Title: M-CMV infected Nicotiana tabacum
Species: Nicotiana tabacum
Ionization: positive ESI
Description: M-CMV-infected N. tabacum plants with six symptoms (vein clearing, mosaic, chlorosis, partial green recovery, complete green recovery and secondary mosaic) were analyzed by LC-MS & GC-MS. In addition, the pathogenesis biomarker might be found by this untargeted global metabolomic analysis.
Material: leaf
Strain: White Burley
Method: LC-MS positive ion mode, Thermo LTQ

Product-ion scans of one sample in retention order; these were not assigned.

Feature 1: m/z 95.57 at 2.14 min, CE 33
M/Z & Relative \\
95.80 & 100 \\
66.95 & 1 \\

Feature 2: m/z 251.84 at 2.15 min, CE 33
M/Z & Relative \\
234.94 & 100 \\
83.85 & 5 \\

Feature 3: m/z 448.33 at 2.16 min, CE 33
M/Z & Relative \\
259.16 & 100 \\
301.32 & 84 \\
430.21 & 65 \\
406.21 & 56 \\
319.19 & 39 \\
284.09 & 38 \\
302.22 & 29 \\
431.35 & 28 \\
260.24 & 15 \\
388.32 & 12 \\
407.32 & 11 \\
277.18 & 10 \\
285.18 & 7 \\
320.26 & 6 \\
413.25 & 5 \\
402.13 & 5 \\

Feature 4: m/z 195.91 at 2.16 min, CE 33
M/Z & Relative \\
163.91 & 100 \\
163.13 & 17 \\
178.09 & 5 \\
181.71 & 5 \\
177.05 & 4 \\

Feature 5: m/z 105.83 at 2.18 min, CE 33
M/Z & Relative \\
105.95 & 100 \\
87.91 & 7 \\
72.96 & 5 \\
88.91 & 3 \\
86.82 & 3 \\

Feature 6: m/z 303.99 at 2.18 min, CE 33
M/Z & Relative \\
286.82 & 100 \\
199.15 & 20 \\

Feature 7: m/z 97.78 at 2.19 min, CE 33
M/Z & Relative \\
97.89 & 100 \\
69.06 & 2 \\
70.02 & 1 \\

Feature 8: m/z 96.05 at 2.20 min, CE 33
M/Z & Relative \\
94.91 & 100 \\
95.93 & 99 \\

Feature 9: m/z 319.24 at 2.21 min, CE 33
M/Z & Relative \\
277.28 & 100 \\
284.27 & 52 \\
302.14 & 44 \\
301.06 & 18 \\
278.24 & 14 \\
303.06 & 7 \\
285.29 & 7 \\

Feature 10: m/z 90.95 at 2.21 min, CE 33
M/Z & Relative \\
89.90 & 100 \\
90.97 & 40 \\

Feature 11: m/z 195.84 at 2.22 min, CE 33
M/Z & Relative \\
163.82 & 100 \\
162.83 & 12 \\
178.04 & 5 \\
181.81 & 5 \\
177.12 & 4 \\

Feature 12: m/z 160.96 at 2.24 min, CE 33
M/Z & Relative \\
144.01 & 100 \\

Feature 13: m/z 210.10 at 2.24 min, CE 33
M/Z & Relative \\
192.17 & 100 \\
193.12 & 41 \\
191.17 & 26 \\

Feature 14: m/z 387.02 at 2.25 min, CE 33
M/Z & Relative \\
352.01 & 100 \\
190.04 & 42 \\
174.09 & 22 \\
351.22 & 14 \\
369.44 & 8 \\
370.24 & 7 \\

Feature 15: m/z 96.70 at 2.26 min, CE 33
M/Z & Relative \\
96.90 & 100 \\
68.94 & 1 \\

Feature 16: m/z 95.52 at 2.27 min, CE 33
M/Z & Relative \\
94.96 & 100 \\
95.87 & 96 \\

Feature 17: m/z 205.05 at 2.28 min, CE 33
M/Z & Relative \\
187.94 & 100 \\

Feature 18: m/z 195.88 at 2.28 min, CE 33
M/Z & Relative \\
163.94 & 100 \\
162.98 & 12 \\
178.12 & 4 \\
181.79 & 4 \\
177.15 & 4 \\

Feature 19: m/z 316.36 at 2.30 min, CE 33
M/Z & Relative \\
102.01 & 100 \\
122.97 & 31 \\
184.09 & 9 \\
128.01 & 5 \\
255.12 & 4 \\
114.88 & 4 \\

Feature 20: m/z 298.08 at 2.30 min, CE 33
M/Z & Relative \\
135.91 & 100 \\
163.07 & 7 \\
281.15 & 5 \\

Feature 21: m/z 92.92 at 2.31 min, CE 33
M/Z & Relative \\
92.89 & 100 \\
74.99 & 2 \\
63.93 & 1 \\
60.78 & 1 \\

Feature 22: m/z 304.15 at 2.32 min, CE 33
M/Z & Relative \\
286.84 & 100 \\
199.10 & 17 \\

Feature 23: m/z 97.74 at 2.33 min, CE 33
M/Z & Relative \\
97.94 & 100 \\
68.93 & 3 \\
54.90 & 2 \\
69.91 & 1 \\

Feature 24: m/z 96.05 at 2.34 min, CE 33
M/Z & Relative \\
95.80 & 100 \\
69.07 & 1 \\
67.97 & 1 \\

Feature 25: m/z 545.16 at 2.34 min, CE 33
M/Z & Relative \\
366.15 & 100 \\
330.23 & 64 \\
528.06 & 58 \\
348.07 & 34 \\
491.80 & 12 \\

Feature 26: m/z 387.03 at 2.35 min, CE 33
M/Z & Relative \\
351.94 & 100 \\
190.02 & 38 \\
173.93 & 21 \\

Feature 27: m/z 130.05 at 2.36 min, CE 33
M/Z & Relative \\
130.13 & 100 \\
73.98 & 2 \\

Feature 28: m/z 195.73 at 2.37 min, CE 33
M/Z & Relative \\
163.99 & 100 \\
163.23 & 26 \\
181.73 & 5 \\
176.97 & 5 \\
177.95 & 5 \\

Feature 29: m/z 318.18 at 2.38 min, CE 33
M/Z & Relative \\
265.07 & 100 \\
300.98 & 73 \\
205.02 & 63 \\
247.02 & 52 \\
229.04 & 31 \\
187.15 & 14 \\
180.10 & 6 \\
178.93 & 5 \\

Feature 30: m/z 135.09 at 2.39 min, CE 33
M/Z & Relative \\
88.91 & 100 \\
135.08 & 33 \\

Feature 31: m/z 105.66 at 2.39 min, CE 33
M/Z & Relative \\
105.88 & 100 \\
87.95 & 10 \\
88.89 & 4 \\
72.92 & 4 \\
86.91 & 3 \\
60.03 & 1 \\

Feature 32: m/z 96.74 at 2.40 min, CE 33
M/Z & Relative \\
96.86 & 100 \\
69.00 & 1 \\

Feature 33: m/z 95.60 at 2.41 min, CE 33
M/Z & Relative \\
95.95 & 100 \\
66.95 & 2 \\

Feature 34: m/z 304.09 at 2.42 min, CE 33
M/Z & Relative \\
287.04 & 100 \\
286.30 & 35 \\
199.04 & 23 \\

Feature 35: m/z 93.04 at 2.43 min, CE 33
M/Z & Relative \\
92.99 & 100 \\
60.76 & 4 \\
75.00 & 2 \\
74.19 & 1 \\
73.08 & 1 \\

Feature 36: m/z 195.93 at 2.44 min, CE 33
M/Z & Relative \\
163.79 & 100 \\
181.76 & 5 \\

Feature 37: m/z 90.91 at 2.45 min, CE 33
M/Z & Relative \\
89.94 & 100 \\
90.89 & 60 \\

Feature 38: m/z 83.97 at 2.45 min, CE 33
M/Z & Relative \\
83.80 & 100 \\
54.95 & 1 \\

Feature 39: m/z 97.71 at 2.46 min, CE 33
M/Z & Relative \\
97.91 & 100 \\
68.84 & 3 \\
54.90 & 1 \\

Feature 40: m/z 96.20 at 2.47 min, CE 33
M/Z & Relative \\
95.91 & 100 \\
94.93 & 71 \\

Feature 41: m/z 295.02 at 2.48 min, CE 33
M/Z & Relative \\
277.92 & 100 \\
277.30 & 13 \\
223.63 & 6 \\
276.36 & 5 \\

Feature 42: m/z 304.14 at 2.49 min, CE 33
M/Z & Relative \\
286.84 & 100 \\
199.02 & 19 \\
224.91 & 5 \\

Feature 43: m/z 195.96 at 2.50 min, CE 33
M/Z & Relative \\
163.91 & 100 \\
163.19 & 18 \\
181.80 & 4 \\

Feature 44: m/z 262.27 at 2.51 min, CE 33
M/Z & Relative \\
244.24 & 100 \\
245.19 & 14 \\

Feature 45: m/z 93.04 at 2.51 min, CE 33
M/Z & Relative \\
92.85 & 100 \\
74.95 & 2 \\
63.04 & 1 \\
65.01 & 1 \\
74.01 & 1 \\
64.05 & 1 \\

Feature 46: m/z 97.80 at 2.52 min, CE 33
M/Z & Relative \\
97.91 & 100 \\
68.89 & 3 \\

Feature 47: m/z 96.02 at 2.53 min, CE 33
M/Z & Relative \\
95.84 & 100 \\
94.92 & 91 \\

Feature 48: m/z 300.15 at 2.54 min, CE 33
M/Z & Relative \\
283.21 & 100 \\

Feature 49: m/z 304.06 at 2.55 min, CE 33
M/Z & Relative \\
286.82 & 100 \\
199.11 & 20 \\
286.18 & 16 \\

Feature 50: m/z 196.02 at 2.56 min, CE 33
M/Z & Relative \\
163.84 & 100 \\
163.11 & 13 \\
181.73 & 5 \\
178.06 & 4 \\

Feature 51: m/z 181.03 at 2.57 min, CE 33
M/Z & Relative \\
134.02 & 100 \\
132.99 & 61 \\
163.12 & 53 \\
164.05 & 25 \\
135.09 & 21 \\
148.84 & 19 \\
122.09 & 12 \\
135.97 & 11 \\
162.29 & 10 \\
132.22 & 7 \\

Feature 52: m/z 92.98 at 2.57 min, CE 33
M/Z & Relative \\
92.89 & 100 \\
60.71 & 2 \\

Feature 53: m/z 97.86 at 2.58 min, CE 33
M/Z & Relative \\
97.86 & 100 \\
68.95 & 2 \\
54.90 & 1 \\
70.07 & 1 \\

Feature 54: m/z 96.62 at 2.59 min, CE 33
M/Z & Relative \\
96.99 & 100 \\
54.93 & 1 \\

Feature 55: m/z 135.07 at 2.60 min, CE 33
M/Z & Relative \\
88.96 & 100 \\
135.17 & 50 \\
106.94 & 5 \\

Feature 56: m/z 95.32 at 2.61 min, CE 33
M/Z & Relative \\
94.84 & 100 \\
93.92 & 90 \\

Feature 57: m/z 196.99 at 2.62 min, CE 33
M/Z & Relative \\
179.00 & 100 \\
178.08 & 7 \\
151.13 & 6 \\

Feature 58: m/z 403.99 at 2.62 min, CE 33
M/Z & Relative \\
224.97 & 100 \\
207.10 & 24 \\

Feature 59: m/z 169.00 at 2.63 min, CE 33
M/Z & Relative \\
150.95 & 100 \\
150.24 & 6 \\

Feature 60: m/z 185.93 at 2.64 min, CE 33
M/Z & Relative \\
168.91 & 100 \\
109.97 & 49 \\
167.02 & 25 \\
168.00 & 10 \\
110.93 & 5 \\

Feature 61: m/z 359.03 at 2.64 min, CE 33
M/Z & Relative \\
191.01 & 100 \\
190.03 & 11 \\

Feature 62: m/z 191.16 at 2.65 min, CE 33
M/Z & Relative \\
172.96 & 100 \\
172.15 & 36 \\
130.91 & 20 \\
173.91 & 18 \\
161.16 & 16 \\
155.15 & 9 \\
160.52 & 8 \\
129.90 & 8 \\
161.88 & 7 \\
119.02 & 6 \\
145.02 & 5 \\
118.04 & 5 \\
191.10 & 4 \\
144.15 & 4 \\

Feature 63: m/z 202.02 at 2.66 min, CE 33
M/Z & Relative \\
185.01 & 100 \\
184.14 & 21 \\
183.03 & 7 \\
144.98 & 5 \\
156.16 & 4 \\

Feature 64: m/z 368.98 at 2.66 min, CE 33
M/Z & Relative \\
185.10 & 100 \\
110.02 & 5 \\

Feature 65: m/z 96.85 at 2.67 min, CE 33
M/Z & Relative \\
96.84 & 100 \\
54.93 & 1 \\

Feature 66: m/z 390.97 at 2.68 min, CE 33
M/Z & Relative \\
207.08 & 100 \\
206.18 & 14 \\

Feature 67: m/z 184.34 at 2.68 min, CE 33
M/Z & Relative \\
109.95 & 100 \\
167.09 & 35 \\
108.83 & 16 \\
166.32 & 8 \\

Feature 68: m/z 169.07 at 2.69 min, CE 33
M/Z & Relative \\
151.00 & 100 \\
150.01 & 20 \\

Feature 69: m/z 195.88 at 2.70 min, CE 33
M/Z & Relative \\
163.84 & 100 \\
163.09 & 17 \\
178.06 & 6 \\
177.12 & 5 \\
181.82 & 4 \\

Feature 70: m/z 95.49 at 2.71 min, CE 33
M/Z & Relative \\
95.84 & 100 \\
94.93 & 100 \\

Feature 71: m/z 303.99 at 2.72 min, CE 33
M/Z & Relative \\
286.82 & 100 \\
199.11 & 20 \\

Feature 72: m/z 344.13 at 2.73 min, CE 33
M/Z & Relative \\
327.23 & 100 \\

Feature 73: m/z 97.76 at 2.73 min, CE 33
M/Z & Relative \\
97.93 & 100 \\
68.88 & 3 \\
54.95 & 2 \\

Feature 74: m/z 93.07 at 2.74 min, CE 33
M/Z & Relative \\
92.92 & 100 \\
60.83 & 4 \\
74.90 & 2 \\
73.87 & 2 \\
54.93 & 1 \\
64.01 & 1 \\
